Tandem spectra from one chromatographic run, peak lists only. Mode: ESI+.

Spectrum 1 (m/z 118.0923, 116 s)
78.988:38 79.989:42 85.993:103 90.951:97 93.077:57 94.975:89 94.999:341 95.021:70 95.056:74 97.001:107 103.057:57 104.003:999 107.021:57 108.965:48 114.003:74 115.019:61 118.093:173

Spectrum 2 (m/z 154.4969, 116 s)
78.992:100 94.977:62 95.000:71 95.014:139 97.002:164 103.920:58 104.003:333 104.020:135 105.007:108 115.975:102 123.008:62 128.028:81 128.989:90 132.009:62 133.980:545 134.075:58 134.146:65 134.949:67 142.990:999 143.992:67 151.993:117 152.958:90

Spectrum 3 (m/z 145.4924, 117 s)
82.021:23 84.089:68 84.964:112 86.103:142 90.954:46 91.061:30 94.997:29 97.004:61 102.972:34 104.004:112 105.014:30 106.968:42 113.006:26 114.034:21 114.095:34 124.979:88 125.984:28 130.035:23 133.986:512 134.166:29 134.949:64 142.990:999

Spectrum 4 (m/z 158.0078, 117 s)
79.003:82 90.952:27 94.997:64 97.014:96 97.978:25 98.998:25 104.000:162 106.996:52 113.968:42 115.974:66 124.980:143 125.009:69 126.975:26 130.075:33 130.102:30 133.985:475 134.948:59 135.950:25 142.989:999 143.990:73 151.996:25 152.957:90

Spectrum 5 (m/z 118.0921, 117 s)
78.992:64 90.951:61 94.998:408 97.000:209 97.017:34 103.013:66 103.061:86 104.002:999 113.015:98

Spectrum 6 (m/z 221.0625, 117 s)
76.937:81 79.035:128 80.057:89 84.963:78 95.094:89 97.000:86 108.073:492 120.987:86 125.000:110 134.947:89 159.080:92 162.058:83 170.942:164 172.954:89 179.101:86 185.083:376 186.094:999 188.979:185 195.963:155 206.916:81 216.974:98 221.061:149

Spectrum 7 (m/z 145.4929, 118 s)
82.072:21 84.050:26 84.089:25 84.965:129 86.103:51 89.049:23 90.950:23 97.000:68 99.013:21 100.030:26 104.003:114 107.968:26 108.966:31 115.974:109 116.939:23 124.981:187 128.028:25 133.985:285 135.985:27 142.954:57 142.989:999 143.990:62

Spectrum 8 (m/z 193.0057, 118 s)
84.966:999 102.975:113 107.054:198 118.929:77 118.950:116 120.989:80 124.996:88 133.996:85 135.050:127 136.931:83 148.925:94 148.972:94 150.082:83 150.942:83 152.955:193 158.987:77 159.982:69 172.955:127 174.979:80 176.986:146 178.040:107 188.979:91

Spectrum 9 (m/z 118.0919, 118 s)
74.959:61 78.996:106 85.990:57 94.997:192 95.088:84 97.001:166 103.059:59 104.003:999 108.959:37 113.007:244 115.007:35 116.011:70 118.093:321

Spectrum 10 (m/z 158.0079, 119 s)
79.005:68 90.954:45 94.998:21 97.001:50 97.013:89 104.002:133 106.998:65 115.010:27 124.980:116 125.009:24 133.986:359 134.949:40 134.985:46 142.990:999 143.983:44 151.995:24 152.955:43

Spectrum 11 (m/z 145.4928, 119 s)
74.959:31 78.992:30 84.088:49 84.967:132 86.105:161 91.060:78 97.003:72 97.962:38 99.007:67 99.059:58 99.963:49 104.002:173 115.975:87 116.007:32 124.981:145 125.079:41 128.990:35 130.051:37 133.986:807 134.949:44 142.990:999 143.987:37

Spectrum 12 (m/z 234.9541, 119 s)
95.092:38 102.978:39 122.973:39 131.008:48 135.001:41 143.955:53 154.977:47 160.070:38 169.934:56 171.930:44 174.988:108 175.990:56 183.061:42 186.943:54 188.981:39 194.950:41 198.943:110 201.928:61 203.943:51 205.951:104 216.942:202 234.955:999

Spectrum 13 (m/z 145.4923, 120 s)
78.989:54 83.065:38 84.088:53 84.967:114 86.105:45 91.058:50 94.995:107 97.000:57 104.002:136 106.013:35 106.969:58 107.969:37 110.981:38 112.121:39 118.070:42 124.979:30 133.985:707 134.947:50 134.991:34 135.135:48 142.990:999 143.990:52

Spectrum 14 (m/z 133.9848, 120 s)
85.995:42 87.000:50 94.999:24 97.009:265 104.003:145 105.026:66 115.013:52 115.978:219 116.938:121 122.024:38 124.979:348 133.986:999

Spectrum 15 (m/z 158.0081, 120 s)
79.005:44 90.953:31 92.955:29 97.013:146 104.004:140 106.998:47 113.967:26 115.977:55 124.980:89 125.009:88 125.976:24 133.947:23 133.985:448 134.945:31 134.984:34 135.997:27 136.959:24 142.989:999 143.987:66 151.995:42 152.959:41 152.999:33

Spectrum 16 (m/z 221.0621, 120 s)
79.037:179 81.064:137 84.966:482 102.975:160 107.067:341 108.074:999 120.986:96 138.995:105 147.006:134 152.957:223 154.930:96 159.083:211 161.107:102 168.929:99 170.082:163 170.967:246 177.985:163 180.963:99 185.086:919 186.092:827 211.970:105 221.064:393

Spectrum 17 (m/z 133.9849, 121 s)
78.996:90 81.004:43 85.992:110 86.966:41 90.955:172 95.133:59 96.998:63 97.016:77 104.004:112 105.026:37 107.056:35 113.003:88 115.973:93 116.078:38 116.938:143 116.978:57 117.929:35 118.072:37 122.983:44 123.015:93 124.978:408 133.986:999

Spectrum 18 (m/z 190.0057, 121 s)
79.029:62 84.966:999 86.014:57 91.061:64 102.975:129 105.047:40 116.060:106 117.986:87 118.070:136 118.930:69 119.075:74 120.985:111 121.970:148 125.991:92 134.946:45 135.029:57 141.982:126 143.008:67 144.083:176 145.084:87 165.009:49 170.967:218

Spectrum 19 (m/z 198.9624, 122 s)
84.968:163 90.956:81 96.995:75 116.937:68 120.019:75 134.948:75 136.950:68 138.962:75 156.966:378 168.981:104 170.963:387 174.979:999 175.975:156 176.985:296 177.990:124 180.077:94 180.948:94 181.989:81 183.149:101 184.964:150 188.974:195 192.989:176

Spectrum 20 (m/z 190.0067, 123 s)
74.959:46 80.949:46 84.966:999 85.969:74 90.955:163 97.980:68 102.978:130 108.963:92 116.062:77 116.982:52 120.988:151 121.020:86 143.072:68 145.019:71 147.067:43 156.965:59 162.970:52 165.047:52 168.927:71 170.967:240 174.028:68

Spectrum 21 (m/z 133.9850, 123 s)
78.991:43 79.002:47 81.987:70 82.023:47 88.963:77 91.067:74 93.027:47 94.998:122 96.998:77 97.014:194 100.941:43 102.978:50 104.000:387 105.009:138 106.969:56 115.008:43 115.974:371 116.936:142 116.998:93 124.981:264 128.991:82 133.985:999

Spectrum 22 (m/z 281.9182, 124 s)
84.088:56 97.074:77 120.085:96 123.084:61 129.069:56 140.033:79 154.945:69 163.042:94 171.933:56 186.937:90 204.953:63 208.950:73 221.025:59 224.895:84 227.889:92 228.956:94 229.066:56 234.949:86 245.896:224 263.908:999 264.916:77 270.928:65

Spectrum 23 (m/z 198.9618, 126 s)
84.024:151 84.965:290 88.095:136 97.011:198 103.061:118 114.978:198 121.963:118 126.101:162 134.949:173 152.955:356 156.968:264 158.974:345 170.967:143 172.936:129 174.978:999 175.981:121 176.985:639 180.947:121 181.992:125 188.982:430 192.991:466 194.993:422

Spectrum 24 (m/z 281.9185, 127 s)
103.060:75 120.091:135 136.081:66 157.048:89 171.063:96 180.912:66 183.925:73 185.933:75 192.984:68 195.115:73 200.954:164 203.940:116 217.950:84 230.937:87 231.938:103 245.893:221 246.878:82 246.914:66 248.113:91 263.908:999 264.906:84 281.919:91

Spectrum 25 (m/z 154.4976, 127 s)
74.937:66 79.009:68 91.013:73 96.088:71 97.019:76 99.008:134 104.004:245 108.056:61 109.035:66 116.939:76 116.985:78 118.933:81 119.958:61 121.020:66 124.980:78 127.975:149 133.985:693 134.178:58 134.947:124 142.990:999 151.998:81 152.959:207

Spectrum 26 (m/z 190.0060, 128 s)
79.029:93 81.040:117 84.967:999 86.000:83 102.976:343 116.057:83 117.986:113 118.071:73 123.993:113 134.949:77 136.897:90 145.090:77 146.065:70 147.061:150 153.010:120 153.975:117 160.916:87 166.991:90 170.969:120 173.098:73 174.975:223 187.957:87

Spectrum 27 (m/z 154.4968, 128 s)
84.089:56 87.105:59 89.949:51 96.054:93 97.000:59 97.014:64 104.003:225 107.017:76 115.008:68 116.938:105 118.933:78 124.984:46 125.064:78 133.985:659 134.139:98 134.917:64 134.948:176 135.051:54 136.947:49 142.990:999 146.998:98 152.956:215

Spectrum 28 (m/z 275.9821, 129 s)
79.992:67 84.967:346 85.032:67 102.975:108 115.065:67 120.992:67 128.040:65 134.955:76 154.955:90 188.975:68 191.949:81 198.934:67 202.958:68 216.182:72 216.940:164 216.971:81 230.933:86 234.955:999 235.955:115 236.955:122 248.942:202 252.965:482

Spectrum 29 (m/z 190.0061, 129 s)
74.942:65 79.005:77 84.968:999 85.972:84 89.973:119 90.954:84 100.078:107 100.951:107 102.977:276 114.970:80 118.933:92 120.965:107 120.983:157 121.971:134 152.952:119 158.980:69 168.933:165 168.988:77 170.931:122 179.952:134 183.020:107 186.940:80

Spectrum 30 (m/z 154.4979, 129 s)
79.004:97 80.021:65 81.001:51 81.986:77 93.028:83 97.003:171 104.001:108 106.976:69 106.999:51 110.080:71 113.011:91 115.961:55 116.939:75 117.940:53 123.021:49 133.983:396 134.950:81 136.004:67 136.114:47 142.991:999 143.165:79 151.995:55

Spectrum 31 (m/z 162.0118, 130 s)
74.945:96 78.993:115 84.052:79 84.968:134 85.992:110 95.000:200 96.006:85 97.002:252 102.980:142 103.030:68 104.004:175 110.981:90 115.975:96 116.069:85 133.980:268 134.949:167 135.955:93 136.866:79 136.955:110 136.975:82 142.990:999 143.995:68

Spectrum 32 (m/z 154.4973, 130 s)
94.988:132 95.013:97 96.999:171 102.045:146 104.001:185 105.016:94 106.968:101 108.964:97 115.972:108 119.924:94 124.980:94 125.970:108 128.968:125 133.985:439 134.134:90 134.946:125 135.946:90 136.085:129 142.989:999 146.973:129 151.995:111 152.960:366

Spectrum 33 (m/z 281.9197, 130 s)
89.968:56 107.058:68 121.031:57 124.997:57 129.111:109 156.110:63 158.998:52 172.935:65 188.930:68 195.064:68 203.935:106 208.896:50 209.959:54 221.020:75 221.111:54 244.945:65 245.897:129 258.949:52 261.907:82 263.864:63 263.906:999 265.911:75

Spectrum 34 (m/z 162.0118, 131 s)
84.967:297 85.036:105 88.975:142 93.028:88 97.017:88 100.026:92 102.976:167 104.001:619 113.007:138 116.977:84 118.941:134 120.987:92 124.981:125 133.059:134 133.985:715 134.089:92 142.991:999 146.062:84 151.051:130 151.999:222 153.019:84 154.960:79

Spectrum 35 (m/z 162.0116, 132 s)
78.998:104 84.966:220 94.997:71 96.989:67 102.022:80 104.003:528 106.973:75 110.980:73 113.013:133 113.971:71 119.082:73 119.947:55 120.012:71 121.036:115 122.999:67 133.984:400 134.068:67 134.949:149 134.977:64 136.077:62 142.991:999 151.021:60

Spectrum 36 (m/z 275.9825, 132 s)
84.967:111 85.034:60 92.952:38 93.076:42 98.101:51 110.081:39 152.958:117 160.098:55 164.933:38 166.999:49 169.937:50 198.074:47 198.934:62 201.956:50 204.949:66 212.928:55 222.036:49 234.956:999 235.954:215 252.966:509 266.951:64 274.173:39

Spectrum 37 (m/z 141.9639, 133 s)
81.065:75 84.087:79 84.966:999 90.954:62 93.026:120 98.067:89 102.974:55 104.001:161 108.965:92 112.977:127 118.946:55 118.973:110 120.989:110 124.981:154 125.041:89 125.069:65 136.960:62 137.043:72

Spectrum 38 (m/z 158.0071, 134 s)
79.005:440 81.039:77 84.952:84 85.990:89 88.957:119 90.954:229 97.014:999 103.998:133 106.999:161 107.956:157 114.979:91 118.946:96 124.978:87 125.010:332 125.968:103 133.984:585 134.152:129 134.959:89 134.993:96 141.974:82 142.989:969 143.989:124

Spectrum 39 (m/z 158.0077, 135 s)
79.005:518 86.017:188 88.987:175 90.958:151 97.013:714 98.982:122 104.002:171 106.969:245 107.000:359 108.000:90 108.923:90 116.984:302 125.010:302 126.975:106 133.064:139 133.989:273 135.985:94 140.960:147 141.965:122 142.990:999 143.020:114 143.991:102

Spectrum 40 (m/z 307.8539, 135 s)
83.067:123 84.051:359 84.088:999 86.104:840 91.062:169 97.036:149 97.081:89 102.062:101 110.077:721 112.093:175 115.093:104 128.110:162 129.107:201 135.033:175 136.067:913 137.072:175 152.060:436 156.083:91 158.101:94 173.136:105 197.112:86 272.176:84

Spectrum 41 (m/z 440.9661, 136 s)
82.071:49 84.052:487 84.088:999 85.086:60 86.103:115 88.045:109 101.077:81 102.060:113 110.078:352 114.061:52 115.093:57 116.078:73 127.057:61 127.094:52 129.108:464 130.092:105 136.077:103 140.074:48 141.070:65 145.064:76 155.088:69 199.111:73

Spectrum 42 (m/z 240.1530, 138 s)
80.021:71 81.052:122 83.066:266 84.088:999 90.955:75 98.067:86 100.058:71 110.078:995 112.096:107 114.979:82 117.062:73 120.089:365 121.068:99 129.107:200 130.102:75 133.084:84 162.108:299 175.125:138 184.996:95 210.119:80 228.073:82 235.123:105

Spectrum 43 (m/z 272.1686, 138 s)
83.068:74 84.049:215 84.087:999 85.093:121 86.013:100 86.102:296 88.047:72 91.061:82 95.068:75 97.033:98 110.078:352 115.095:92 116.078:157 120.088:257 125.078:79 126.061:69 129.108:260 130.091:199 175.122:97 185.100:79 193.134:79 209.135:72

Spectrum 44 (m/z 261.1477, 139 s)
83.069:83 84.051:999 84.087:791 85.094:74 86.103:630 103.060:174 109.083:56 110.078:89 112.090:57 115.057:58 116.079:64 120.085:274 129.108:174 130.053:57 131.074:70 146.065:62 173.132:75 175.124:84 197.100:58 198.119:118 244.123:108 261.148:65

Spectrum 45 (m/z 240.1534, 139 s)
83.068:102 84.051:245 84.089:539 86.104:291 93.050:119 94.084:92 102.097:141 110.077:999 116.077:211 120.084:218 123.121:109 125.076:133 130.070:119 131.096:107 150.020:107 151.023:182 170.084:104 178.077:104 178.141:136 195.116:102 197.131:102 219.146:92

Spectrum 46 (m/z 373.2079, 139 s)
83.068:108 84.051:567 84.087:999 85.054:72 86.103:404 88.047:94 91.061:102 95.065:84 97.082:72 102.061:146 103.062:73 110.077:424 112.093:123 115.093:152 116.076:90 120.087:169 127.090:112 129.107:294 130.091:98 136.080:153 175.127:86 187.108:71

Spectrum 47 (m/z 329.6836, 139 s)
84.050:659 84.088:999 86.104:796 95.068:86 102.061:71 103.060:71 110.077:419 111.098:92 112.094:117 115.091:137 116.077:122 120.086:238 129.074:78 129.108:230 130.092:86 136.067:68 147.121:91 155.087:113 167.126:107 183.118:103 183.153:76 217.119:240

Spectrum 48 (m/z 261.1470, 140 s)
83.070:43 84.051:999 84.087:612 85.034:38 85.092:39 86.068:60 86.104:536 87.107:53 91.062:44 110.078:116 112.091:48 118.070:60 119.054:41 120.088:181 129.110:49 130.069:42 132.089:45 136.083:51 142.058:61 198.116:74 223.160:42 261.147:67

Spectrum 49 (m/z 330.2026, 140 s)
84.052:393 84.088:999 85.091:64 86.104:576 88.047:66 91.061:57 95.071:53 98.067:97 102.060:59 110.077:316 111.099:73 112.093:78 116.078:50 119.056:54 120.087:142 127.090:65 129.108:371 130.113:55 183.114:60 187.114:58 217.123:370 330.203:126

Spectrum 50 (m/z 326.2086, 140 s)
83.067:56 84.051:238 84.088:999 85.090:50 86.103:369 91.060:39 98.068:69 102.062:58 103.061:38 110.077:291 112.093:44 116.076:98 120.086:176 121.092:50 129.108:209 130.092:87 136.080:54 139.091:52 158.096:39 211.147:44 213.127:122 244.169:40

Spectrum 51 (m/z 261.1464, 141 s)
83.069:64 84.051:999 84.087:441 85.093:63 86.103:668 88.047:67 91.061:56 110.077:108 112.024:59 118.074:120 120.086:252 129.106:95 130.059:72 132.013:61 136.081:59 142.068:84 146.063:67 170.050:59 188.077:112 208.025:57 221.057:59 234.959:65

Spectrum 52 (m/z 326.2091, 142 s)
83.069:66 84.052:464 84.088:999 86.103:650 93.051:75 95.068:77 98.065:135 105.050:64 110.078:329 116.079:123 120.087:539 121.087:82 126.059:68 129.106:200 130.108:74 141.109:88 147.117:65 156.085:59 191.088:72 213.127:249 229.158:172 326.208:83

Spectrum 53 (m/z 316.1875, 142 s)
83.067:197 84.053:144 84.088:999 85.088:98 86.102:393 98.066:121 102.060:94 103.059:203 110.036:103 110.076:428 116.076:130 120.084:281 128.079:92 129.109:478 130.100:128 147.117:114 156.084:167 185.101:204 187.111:110 195.115:105 213.136:98 215.140:192

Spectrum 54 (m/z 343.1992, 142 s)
75.064:86 83.067:138 84.051:474 84.088:999 86.103:817 87.104:98 88.045:101 95.067:79 102.062:114 103.059:95 104.059:110 110.078:743 116.076:165 118.081:79 120.088:298 125.076:225 129.107:291 130.103:105 159.095:77 167.092:86 181.102:118 226.159:86

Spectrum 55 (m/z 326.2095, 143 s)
82.073:168 83.069:157 84.052:236 84.088:999 86.103:812 88.046:165 98.067:112 110.077:471 116.077:97 120.085:234 129.109:153 136.081:172 156.106:103 167.158:95 169.106:97 199.113:129 209.098:122 211.151:103 213.126:383 215.141:221 229.158:352 260.198:112

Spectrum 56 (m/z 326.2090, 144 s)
84.052:448 84.087:659 85.047:256 86.104:999 98.067:240 100.080:208 110.077:989 120.088:597 121.089:165 129.109:282 130.094:172 134.055:152 149.075:165 155.085:159 178.141:159 191.136:172 195.117:156 215.140:558 223.167:159 229.159:723 311.129:152 326.208:221

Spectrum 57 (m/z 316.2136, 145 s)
81.077:265 84.087:546 86.104:153 87.051:56 93.076:31 95.094:52 102.098:999 103.061:45 110.078:216 112.092:39 115.046:78 118.073:35 120.086:60 123.123:152 127.091:27 128.112:116 129.109:57 130.069:34 136.077:44 153.097:26 226.158:27 316.216:193

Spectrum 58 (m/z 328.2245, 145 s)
84.087:649 86.104:999 98.064:187 110.075:274 112.095:138 116.079:289 120.059:121 120.088:400 127.027:113 129.108:247 130.072:116 165.081:131 169.140:227 174.049:126 208.034:141 213.125:289 215.142:885 217.127:155 229.159:353 230.165:118 265.326:121 328.224:158

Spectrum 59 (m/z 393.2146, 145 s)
84.052:341 84.089:609 86.104:459 87.109:72 96.050:56 103.061:77 104.060:65 110.026:58 110.077:257 119.051:72 120.087:372 127.041:93 127.094:85 129.110:233 136.081:161 152.084:68 156.089:66 159.086:58 183.152:89 263.142:57 279.143:81 393.212:999

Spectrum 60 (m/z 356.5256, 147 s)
84.049:127 84.089:413 86.104:999 93.052:125 95.068:105 98.070:194 99.094:133 103.062:138 110.077:581 115.090:133 116.078:145 120.088:446 129.069:117 129.109:153 130.068:145 141.105:232 162.061:336 178.139:194 187.112:252 210.092:107 312.155:117 354.216:110

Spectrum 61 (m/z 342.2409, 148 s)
76.044:79 79.059:88 84.054:162 84.087:331 86.104:999 107.050:86 110.078:88 112.094:81 115.092:81 120.069:79 120.086:130 129.109:231 132.084:93 140.088:93 144.090:83 152.020:91 159.094:135 164.072:103 211.147:91 229.156:785 268.202:93 308.134:91

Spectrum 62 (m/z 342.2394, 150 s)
79.064:157 83.065:131 85.033:227 86.103:741 99.989:131 110.081:166 127.034:297 130.070:244 132.108:231 135.055:135 139.092:126 143.065:144 145.110:131 146.122:166 159.005:131 160.119:131 164.078:205 184.096:135 193.132:131 196.049:192 229.156:999 269.135:135

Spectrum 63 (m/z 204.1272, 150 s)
77.039:147 86.103:999 88.027:66 90.062:63 91.064:138 95.024:84 115.057:191 118.070:248 132.050:93 132.090:105 142.074:168 143.076:275 143.970:57 144.084:380 145.084:87 146.063:233 149.097:72 159.102:180 160.082:93 170.065:200 175.102:63 188.078:191

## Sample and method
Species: Mus musculus
Acquired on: impact
Treatment: Leishmania major infection
Time: 8 weeks post-infection
Material: ear tissue, lesion site or matched center
Extract: aqueous (50% methanol)
Study: Leishmania major ear infection Apr 2017
